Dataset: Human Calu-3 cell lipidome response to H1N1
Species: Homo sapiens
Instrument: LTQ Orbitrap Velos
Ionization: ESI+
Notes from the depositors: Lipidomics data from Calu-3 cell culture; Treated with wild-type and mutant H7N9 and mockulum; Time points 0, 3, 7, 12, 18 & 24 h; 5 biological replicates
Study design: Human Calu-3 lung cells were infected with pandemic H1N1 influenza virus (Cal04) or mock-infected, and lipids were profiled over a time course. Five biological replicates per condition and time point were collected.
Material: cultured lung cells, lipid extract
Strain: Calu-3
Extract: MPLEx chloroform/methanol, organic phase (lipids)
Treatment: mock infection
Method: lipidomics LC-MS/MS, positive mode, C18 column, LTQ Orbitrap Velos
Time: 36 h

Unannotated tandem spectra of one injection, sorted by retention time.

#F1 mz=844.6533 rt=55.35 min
m/z	int
844.6482	0.241
801.4526	0.162
788.5122	0.078
786.5465	0.059
785.7134	1.000
784.6211	0.205
739.1276	0.054
658.5741	0.129
639.5315	0.095
602.4706	0.166
578.4863	0.214
558.5684	0.044
542.2285	0.054
504.3517	0.058
479.4927	0.066
184.0794	0.298

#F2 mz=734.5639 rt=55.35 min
m/z	int
611.9779	0.078
581.6312	0.042
292.2215	0.074
185.1615	0.070
184.0650	1.000

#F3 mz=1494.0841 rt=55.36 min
m/z	int
990.8032	0.187
787.7654	0.078
786.5929	0.066
775.5923	0.099
774.6626	0.096
768.5785	1.000
762.7067	0.086
761.6852	0.287
760.6011	0.483
750.6801	0.241
748.6222	0.091
747.7264	0.061
744.5326	0.209
734.6644	0.288
733.6875	0.457
732.6599	0.354
726.5718	0.361
707.6018	0.086
627.5594	0.933
603.5455	0.252
364.3055	0.101
341.3492	0.089

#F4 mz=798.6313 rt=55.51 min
m/z	int
755.6550	0.091
739.5939	0.166
738.6338	0.040
657.5787	0.050
186.0388	0.070
185.0402	0.202
183.9956	1.000

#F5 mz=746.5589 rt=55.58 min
m/z	int
605.5408	0.152
186.0776	0.036
185.0769	0.131
184.0732	1.000

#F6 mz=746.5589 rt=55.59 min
m/z	int
605.6025	1.000
604.6683	0.139
603.6290	0.086
184.0269	0.127

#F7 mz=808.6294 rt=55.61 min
m/z	int
749.5817	1.000
625.5814	0.153
184.1192	0.105

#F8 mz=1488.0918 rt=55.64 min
m/z	int
1429.2939	0.068
953.7729	0.052
927.7540	0.032
901.7220	0.068
784.7692	0.112
771.6465	0.031
770.6848	1.000
769.9114	0.128
768.6694	0.060
758.6653	0.051
744.6214	0.684
732.7993	0.080
719.6659	0.075
718.6581	0.612
603.5751	0.592

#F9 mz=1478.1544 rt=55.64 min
m/z	int
1419.4045	0.041
1418.6886	0.041
943.6494	0.086
901.6445	0.064
786.7607	0.032
774.6182	0.167
760.5978	0.948
759.6543	0.247
758.6741	0.206
745.6824	0.051
744.6066	0.065
734.7533	0.047
733.6162	0.096
732.6024	0.193
720.6476	0.039
719.5707	0.147
718.5824	1.000

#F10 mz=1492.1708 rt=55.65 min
m/z	int
1433.2462	0.062
957.8843	0.081
901.5779	0.059
788.6772	0.136
774.6548	1.000
773.8137	0.082
772.6573	0.102
771.7588	0.105
770.7046	0.050
760.6462	0.130
758.6539	0.059
748.7473	0.052
747.7743	0.046
746.7727	0.089
745.7065	0.038
744.6243	0.079
733.6987	0.044
732.6700	0.268
721.6566	0.042
720.6313	0.091
719.6242	0.079
718.6637	0.775

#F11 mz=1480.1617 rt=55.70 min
m/z	int
1421.1400	0.052
1420.1978	0.163
944.7443	0.066
943.8313	0.118
902.7427	0.058
775.7161	0.115
774.7610	0.149
762.6686	0.189
761.6466	0.970
760.6107	0.903
759.8474	0.105
758.6619	0.072
745.8060	0.074
735.6686	0.091
734.9724	0.079
733.7249	0.194
732.6360	0.122
721.6888	0.161
720.6276	0.491
719.6245	0.929
718.5734	1.000
478.4251	0.048

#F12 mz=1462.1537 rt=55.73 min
m/z	int
1403.1910	0.048
927.6115	0.086
901.6721	0.062
758.7292	0.127
744.6019	1.000
732.6572	0.144
718.5787	0.893

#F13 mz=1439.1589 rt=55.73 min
m/z	int
1380.2080	0.031
1379.3252	0.049
903.7494	0.052
902.7557	0.052
901.7244	0.075
735.7251	0.039
734.6735	0.142
733.6720	0.092
732.6731	0.134
721.6376	0.343
720.6606	1.000
719.6771	0.560
718.6704	0.654

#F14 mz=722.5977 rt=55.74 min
m/z	int
186.0777	0.113
185.0770	0.249
184.0734	1.000
125.0000	0.030

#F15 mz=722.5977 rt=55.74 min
m/z	int
185.9431	0.183
185.0251	0.343
183.9839	1.000

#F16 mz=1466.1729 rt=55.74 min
m/z	int
1407.2035	0.047
1406.2020	0.078
929.7782	0.050
928.7189	0.099
927.7175	0.064
904.8307	0.050
903.6694	0.056
760.6586	0.058
759.6688	0.171
758.6577	0.111
748.7344	0.092
747.6687	0.126
746.6562	0.396
745.6664	0.770
744.6787	0.594
735.6639	0.131
734.6760	0.114
722.6560	0.208
721.6552	1.000
720.6756	0.942
719.6786	0.172
718.6571	0.150

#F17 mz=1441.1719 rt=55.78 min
m/z	int
1382.2402	0.034
1381.1018	0.040
904.7334	0.054
903.7432	0.096
735.6394	0.104
734.6671	0.152
722.6199	0.138
721.6288	0.678
720.6527	1.000
719.7338	0.136
718.6093	0.050

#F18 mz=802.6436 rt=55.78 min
m/z	int
744.7975	0.081
743.6327	0.031
704.7478	0.040
617.6436	0.092
464.3701	0.099
442.4183	0.034
390.4060	0.062
186.0624	0.085
185.1232	0.226
184.0345	1.000

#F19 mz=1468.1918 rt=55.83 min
m/z	int
1409.1376	0.081
1408.3265	0.077
930.8257	0.142
929.8231	0.085
905.7039	0.075
762.6761	0.059
761.6616	0.125
760.6439	0.185
759.7966	0.064
748.7018	0.229
747.5937	0.561
746.6171	0.885
745.6602	0.496
744.6766	0.184
737.7555	0.069
736.7783	0.106
735.7496	0.105
724.7267	0.110
723.7728	0.500
722.6317	0.879
721.6470	1.000
720.6504	0.518

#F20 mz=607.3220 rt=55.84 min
m/z	int
551.2864	1.000
550.3126	0.219
495.2045	0.443
494.2921	0.175
493.5152	0.065
438.1672	0.076
337.1876	0.413
336.1916	0.485
335.1825	0.257
299.1130	0.147
298.0794	0.170
297.1332	0.109
281.1032	0.293
280.0760	0.494
279.0628	0.411
273.2735	0.112
272.1773	0.180
271.2114	0.083
243.1182	0.116
242.1066	0.133
241.1082	0.175
223.1435	0.120

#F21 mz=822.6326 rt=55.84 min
m/z	int
814.2896	0.035
764.1993	0.076
763.5819	0.958
639.6011	0.281
637.6102	0.044
537.5848	0.070
535.6951	0.038
507.4457	0.042
503.4330	0.035
283.8094	0.047
184.9898	0.080
184.0638	1.000

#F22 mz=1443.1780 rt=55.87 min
m/z	int
1383.4351	0.126
1214.8000	0.059
1038.0280	0.041
906.6002	0.033
905.8391	0.137
904.4420	0.198
903.5941	0.042
806.0186	0.064
737.4624	0.103
735.8251	0.188
734.7611	0.083
723.7058	0.158
722.7075	0.958
721.6525	1.000
720.7620	0.690
643.2841	0.030
568.9136	0.032

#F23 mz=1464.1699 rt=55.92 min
m/z	int
1405.2279	0.039
927.7517	0.120
903.5883	0.048
758.6670	0.135
746.7247	0.050
745.6630	0.099
744.6606	0.742
734.6741	0.105
721.3976	0.037
720.6647	1.000
719.6833	0.087
718.6679	0.087

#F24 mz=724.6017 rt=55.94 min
m/z	int
187.0809	0.138
186.0775	0.523
185.0768	0.453
184.0731	1.000

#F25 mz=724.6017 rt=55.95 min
m/z	int
706.7498	0.132
680.6490	0.052
666.6190	0.069
627.2725	0.437
602.7302	0.036
601.4161	0.165
600.6382	0.393
598.6856	0.035
492.7249	0.041
485.1436	0.097
469.4599	0.041
402.1152	0.058
392.3785	0.080
364.2176	0.228
361.2059	0.090
278.2598	0.075
264.2209	0.139
187.0274	0.053
186.0250	0.579
185.1313	0.668
184.0494	1.000
157.0720	0.079

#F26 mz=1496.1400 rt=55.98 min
m/z	int
1298.3890	0.068
1297.2173	0.049
1268.5673	0.051
1194.2379	0.033
537.5222	0.032
464.3501	0.098
198.0883	0.174
186.0769	0.091
185.0769	0.153
184.0729	1.000
124.9992	0.053
104.1070	0.085

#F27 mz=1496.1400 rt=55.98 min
m/z	int
1438.2131	0.089
1139.1449	0.224
1138.2203	0.778
1137.2134	1.000
1126.4537	0.129
1125.6111	0.634
1124.4482	0.517
984.5308	0.085
958.9102	0.075
790.2614	0.110
778.8201	0.076
777.8031	0.229
776.7607	0.660
775.8536	0.237
765.0428	0.098
749.7455	0.126
747.6689	0.136
735.7668	0.102
723.7430	0.313
722.6772	0.458
721.7095	0.510
720.6801	0.367

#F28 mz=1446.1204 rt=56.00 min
m/z	int
1352.7656	0.064
1330.6484	0.070
1297.6104	0.156
1297.1870	0.159
1263.9183	0.064
1193.1714	0.092
1002.8185	0.072
767.1401	0.068
611.6341	0.069
516.7727	0.060
440.7538	0.063
331.2057	0.066
317.8622	0.072
287.8155	0.056
243.0240	0.071
186.0776	0.228
185.0765	0.313
184.0729	1.000
121.0557	0.060
116.0958	0.060
102.8655	0.059
90.0555	0.065

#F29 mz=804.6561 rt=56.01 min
m/z	int
187.0806	0.035
186.0775	0.186
185.0768	0.213
184.0730	1.000

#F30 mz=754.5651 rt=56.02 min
m/z	int
695.5023	0.054
656.4882	0.034
391.3109	0.696
390.3080	1.000
389.3049	0.512
366.2672	0.096
365.2647	0.197
364.2619	0.130
267.2873	0.042
266.2840	0.050
184.0730	0.039
135.1171	0.032
121.1012	0.031
